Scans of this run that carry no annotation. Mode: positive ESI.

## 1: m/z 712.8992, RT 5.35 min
86.0636;40
129.0743;25
143.0569;8
147.0879;10
159.0672;9
176.0159;10
183.0939;9
187.1239;10
189.0668;15
199.1597;14
201.1037;48
202.1072;9
203.0646;11
227.1616;8
229.1001;21
231.0617;100
243.1306;7
247.0600;10
258.0939;22
274.1069;9
284.1470;19
286.1249;19
300.1419;15
302.1044;55
303.1065;10
342.1884;8
385.2014;11
397.2345;7
399.1239;16
417.1385;51
418.1389;13
419.1396;9
422.2705;8
432.7567;7
494.2511;7
530.2259;12

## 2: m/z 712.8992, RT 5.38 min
86.0633;35
104.0232;7
129.0750;16
143.0571;8
159.0650;9
171.0551;6
173.1056;6
187.1224;12
189.0661;10
199.1623;9
201.1030;34
203.0644;12
219.0624;8
227.1557;7
229.1016;20
231.0620;100
232.0647;6
243.1262;6
247.0564;12
258.0927;17
274.1063;13
284.1445;17
286.1261;21
300.1423;10
302.1030;36
342.1956;6
385.2009;7
399.1282;18
417.1375;36
418.1380;17
422.2693;14
474.2158;6
502.2235;9
512.2167;7
530.2278;13
531.2191;6

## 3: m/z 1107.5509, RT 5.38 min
86.0635;9
120.0522;100
121.0555;9
205.0798;7
223.0892;71
224.0933;5
242.1316;4
267.1349;10
276.1190;16
295.1299;8
299.1967;4
304.0825;15
305.0844;4
352.1551;5
361.2141;4
370.1674;11
371.1647;6
389.1744;6
390.1770;4
395.2003;4
417.1786;21
418.1793;5
423.1923;6
427.1922;18
498.2298;22
499.2363;8
516.2471;11
519.2466;5
590.2976;5
591.3007;4
645.2882;8
703.3790;7
704.3801;6
716.3336;7
760.4092;4
1002.4747;4

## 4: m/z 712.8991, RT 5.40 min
86.0635;44
129.0738;30
147.0875;8
159.0688;17
161.0679;15
176.0146;11
187.0501;11
187.1223;15
189.0660;11
199.1619;20
201.1043;48
203.0647;14
227.1578;8
228.1567;11
229.1015;34
231.0630;100
232.0647;15
233.0611;10
243.1273;16
247.0566;9
258.0936;28
275.1919;15
284.1507;24
286.1284;28
300.1443;16
302.1040;36
302.1595;11
342.1917;16
369.1267;8
387.1796;9
399.1267;16
417.1375;46
418.1409;20
530.2239;17
587.3036;9
664.4061;9

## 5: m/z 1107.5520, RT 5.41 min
86.0628;10
120.0520;100
121.0538;13
157.1083;5
177.0836;8
200.1182;6
205.0757;7
223.0902;66
224.0935;15
242.1331;6
267.1336;4
276.1223;9
286.0700;5
295.1305;12
304.0832;21
352.1575;7
361.2180;4
370.1647;5
391.1568;6
395.2017;4
417.1725;24
423.1947;7
427.1892;16
498.2287;23
499.2319;5
504.2408;7
516.2477;11
590.2972;7
611.3193;11
632.3431;6
645.2903;5
646.2919;5
703.3842;9
716.3292;9
760.3972;7
983.7474;4

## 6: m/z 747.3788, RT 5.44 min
86.0630;3
169.1110;3
194.9779;5
244.1188;2
307.0623;2
339.1914;2
489.2763;5
517.2736;2
518.2858;2
537.3087;2
583.2533;2
691.3220;3
694.3168;2
730.3633;4
745.4659;2
747.3777;100

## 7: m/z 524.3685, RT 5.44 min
86.0603;6
104.0791;16
124.9737;4
130.9771;4
148.9894;4
184.0526;100
185.0554;5
341.2978;4
371.2599;4
506.3614;4
521.3120;19
522.3105;12
524.3717;10

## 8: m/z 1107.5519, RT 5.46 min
86.0636;7
103.0252;4
120.0520;100
121.0549;7
129.0744;11
205.0776;6
223.0900;59
224.0930;6
242.1320;5
248.1231;5
267.1332;9
276.1219;9
304.0834;6
352.1606;5
370.1662;9
371.1654;4
389.1758;6
395.2039;6
417.1765;17
418.1808;5
423.1997;6
427.1940;20
428.1948;4
498.2305;17
499.2320;8
504.2432;5
516.2442;8
590.2949;5
703.3806;5
716.3305;6
717.3305;5
760.4107;5
779.3656;5
829.4208;4
831.4327;5
873.4172;4

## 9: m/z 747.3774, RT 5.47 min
129.0754;6
189.0675;4
201.1004;5
315.0951;4
467.1838;3
518.2794;5
569.2908;5
691.3008;4
730.3843;6
747.3771;100

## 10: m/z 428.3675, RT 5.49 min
81.0360;3
95.0540;7
99.0112;4
121.0717;4
148.9872;3
207.0800;3
211.1259;3
217.1184;4
247.2324;4
309.2661;100
310.2730;27
311.2854;4
324.3173;8
428.3637;10

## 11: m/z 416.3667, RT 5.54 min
119.0565;3
283.2494;100
284.2531;21
297.2664;94
298.2694;23
299.2721;3
414.3002;2
416.3646;9

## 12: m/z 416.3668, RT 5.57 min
83.0513;3
95.0532;3
111.0849;2
283.2493;100
284.2530;24
297.2666;80
298.2686;22
299.2726;2
416.3668;11

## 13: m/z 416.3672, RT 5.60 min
105.0391;6
133.0739;4
283.2497;92
284.2528;23
285.2553;3
297.2658;100
298.2701;23
299.2719;4
416.3654;6

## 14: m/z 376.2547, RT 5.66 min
86.0270;14
98.0281;2
117.0404;18
118.0466;2
119.0566;30
120.0605;3
129.0427;4
131.0593;9
133.0719;3
138.0641;3
143.0604;4
145.0762;100
146.0783;16
147.0855;2
157.0767;9
159.0929;51
160.0954;4
171.0941;5
185.1112;12
186.1145;4
230.1374;2
245.2097;2
249.1493;5
374.1877;2
376.2549;24

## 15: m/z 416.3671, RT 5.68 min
70.0295;2
88.0424;5
114.0616;13
132.0751;85
133.0788;6
150.0875;4
251.0303;5
283.2496;6
297.2641;2
307.0986;3
311.2828;100
312.2862;27
313.2881;3
416.3657;19

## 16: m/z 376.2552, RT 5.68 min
86.0268;16
91.0224;4
115.0244;4
117.0411;23
118.0463;3
119.0570;55
120.0601;5
129.0423;3
131.0581;16
143.0593;3
145.0754;100
146.0791;10
157.0771;4
159.0925;43
160.0964;7
171.0961;3
185.1102;7
195.0633;3
376.2528;6

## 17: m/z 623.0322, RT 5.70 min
125.9640;4
269.9212;5
289.9315;6
290.9133;4
291.9240;4
311.9359;4
329.9473;5
331.9429;13
351.9499;8
353.9452;6
373.9551;5
393.9632;20
395.9586;4
413.9701;14
415.9661;13
455.9809;19
457.9779;5
475.9890;23
477.9839;37
478.9839;4
540.0038;100
541.0045;8
558.0143;32
619.4399;5
620.4430;5
623.0319;78

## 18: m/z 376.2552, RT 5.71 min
86.0268;21
91.0224;4
104.0327;2
115.0253;2
117.0409;23
118.0447;3
119.0567;82
120.0603;10
129.0434;3
130.0492;2
131.0584;20
133.0739;2
138.0652;2
143.0609;3
145.0757;100
146.0796;10
157.0777;8
159.0930;47
160.0945;7
171.0954;3
185.1106;9
249.1496;4
376.2535;5

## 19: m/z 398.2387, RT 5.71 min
245.2191;3
283.2506;4
398.2372;100

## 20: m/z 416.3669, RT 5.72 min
70.0298;2
86.0632;3
88.0429;4
95.0535;3
114.0617;9
119.0557;2
132.0748;70
133.0791;9
150.0871;9
251.0311;9
283.2481;5
297.2679;5
307.0943;5
311.2819;100
312.2844;19
313.2805;2
363.1616;3
414.2789;4
416.3622;15

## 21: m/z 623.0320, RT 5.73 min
269.9226;4
287.9332;5
289.9300;6
290.9136;4
329.9456;4
331.9432;12
333.9385;5
351.9515;9
352.9367;4
353.9482;5
373.9532;4
393.9630;22
395.9591;4
413.9700;14
415.9662;13
455.9823;21
457.9787;6
475.9891;22
477.9850;38
478.9830;4
540.0038;100
541.0047;8
558.0148;33
620.4425;4
623.0317;81

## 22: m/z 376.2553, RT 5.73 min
86.0272;17
91.0233;3
115.0249;2
117.0415;26
118.0435;3
119.0574;75
120.0595;8
129.0435;5
130.0514;4
131.0593;14
132.0631;2
143.0595;5
145.0763;100
146.0790;13
157.0769;4
159.0930;49
160.0968;7
171.0939;4
185.1106;7
204.1533;4
376.2559;6

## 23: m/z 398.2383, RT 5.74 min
136.0489;4
283.2461;6
297.2710;7
398.2375;100

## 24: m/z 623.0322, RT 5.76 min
125.9638;4
269.9222;5
287.9342;5
289.9303;8
290.9142;5
291.9258;4
311.9355;4
329.9477;4
331.9437;11
333.9390;4
351.9507;11
352.9352;3
353.9460;6
373.9543;4
393.9632;23
395.9586;4
413.9701;13
415.9657;13
455.9824;21
457.9788;7
475.9885;23
477.9854;37
478.9827;4
540.0035;100
541.0062;10
558.0151;33
619.4392;5
620.4409;5
623.0315;74

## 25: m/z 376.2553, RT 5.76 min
84.0144;3
86.0266;18
89.0250;3
91.0208;3
117.0408;23
119.0571;100
120.0602;6
130.0506;3
130.9759;3
131.0588;12
132.0596;3
133.0741;3
143.0598;4
145.0755;77
146.0798;12
148.9863;2
157.0767;4
159.0933;57
160.0955;6
171.0935;3
185.1115;7
187.1275;6
204.1559;7
223.0321;3
230.1372;3
245.0503;4
270.1715;3
376.2514;4

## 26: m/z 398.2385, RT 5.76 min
87.0113;11
283.2496;11
398.2373;100

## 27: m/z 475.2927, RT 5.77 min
105.0025;12
138.9961;4
147.0944;5
153.0128;3
171.0936;2
195.0612;10
245.0444;8
251.0318;100
252.0320;15
269.0427;4
301.1133;4
307.0966;92
308.0995;22
325.1102;2
331.9139;3
363.1613;56
364.1641;14
365.1656;2
419.2306;5

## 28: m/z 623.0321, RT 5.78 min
125.9642;4
269.9226;4
287.9341;5
289.9312;6
290.9128;4
291.9260;4
329.9481;4
331.9432;13
351.9521;8
353.9445;5
373.9580;4
393.9633;22
413.9702;14
415.9662;13
455.9821;21
457.9778;5
475.9898;23
477.9841;39
478.9782;4
540.0040;100
541.0045;9
558.0151;33
623.0320;81

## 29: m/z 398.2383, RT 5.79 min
197.1068;14
297.2626;18
340.3511;13
398.2355;100

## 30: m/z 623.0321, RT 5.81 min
125.9641;4
269.9229;5
274.9182;4
287.9338;5
289.9302;6
290.9154;4
291.9260;4
311.9369;4
329.9485;4
331.9431;12
351.9504;10
353.9468;4
373.9562;4
393.9619;24
413.9712;14
415.9652;14
455.9815;20
457.9806;6
475.9896;22
477.9855;40
540.0042;100
541.0039;8
558.0147;34
623.0321;81

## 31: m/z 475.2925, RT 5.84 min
147.0905;2
251.0312;100
252.0346;14
269.0451;3
307.0974;79
308.0997;18
363.1631;62
364.1684;15
365.1696;3
419.2276;4

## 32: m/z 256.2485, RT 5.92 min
88.0426;10
116.0785;4
172.1470;3
256.2480;100

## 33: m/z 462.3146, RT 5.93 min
225.0249;6
350.1802;15
459.3369;4
462.3148;100

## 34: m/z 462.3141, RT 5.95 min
154.0593;4
225.0224;5
299.0479;3
300.0523;4
315.2165;3
333.1520;4
350.1846;12
351.1825;5
462.3124;100

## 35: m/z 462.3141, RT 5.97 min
110.0386;3
223.0502;3
225.0238;3
299.0510;4
350.1849;13
351.1876;4
459.3538;6
462.3139;100

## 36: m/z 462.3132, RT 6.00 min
148.9890;3
171.1191;7
225.0267;4
350.1827;19
459.3053;4
459.3470;4
462.3127;100

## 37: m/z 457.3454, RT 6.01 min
350.1827;3
457.3437;100

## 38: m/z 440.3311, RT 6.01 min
70.0309;5
109.0349;6
109.0736;5
152.0461;51
153.0516;11
154.0623;5
180.0433;35
181.0239;4
181.0522;6
183.1288;7
211.1205;5
229.1326;8
311.2822;100
312.2889;4
325.3011;10
326.1989;9
437.1864;4
438.1920;8

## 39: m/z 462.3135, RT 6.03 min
115.0479;6
225.0240;6
299.0490;9
350.1821;15
351.1848;6
368.3526;5
459.3459;13
462.3146;100

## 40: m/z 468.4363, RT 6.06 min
81.0366;5
85.0312;9
102.0608;12
123.0899;15
311.2817;53
312.2843;17
328.3101;20
368.3431;100
369.3484;26
468.4341;32

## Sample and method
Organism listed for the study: Skin microbe isolates
MS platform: impact HD
Material: culture extract of skin isolate
Extract: SPE HLB, 100% MeOH elution
Medium: TSB
Setting: human skin isolate
Title: Human Skin Microbiome Isolates
MassIVE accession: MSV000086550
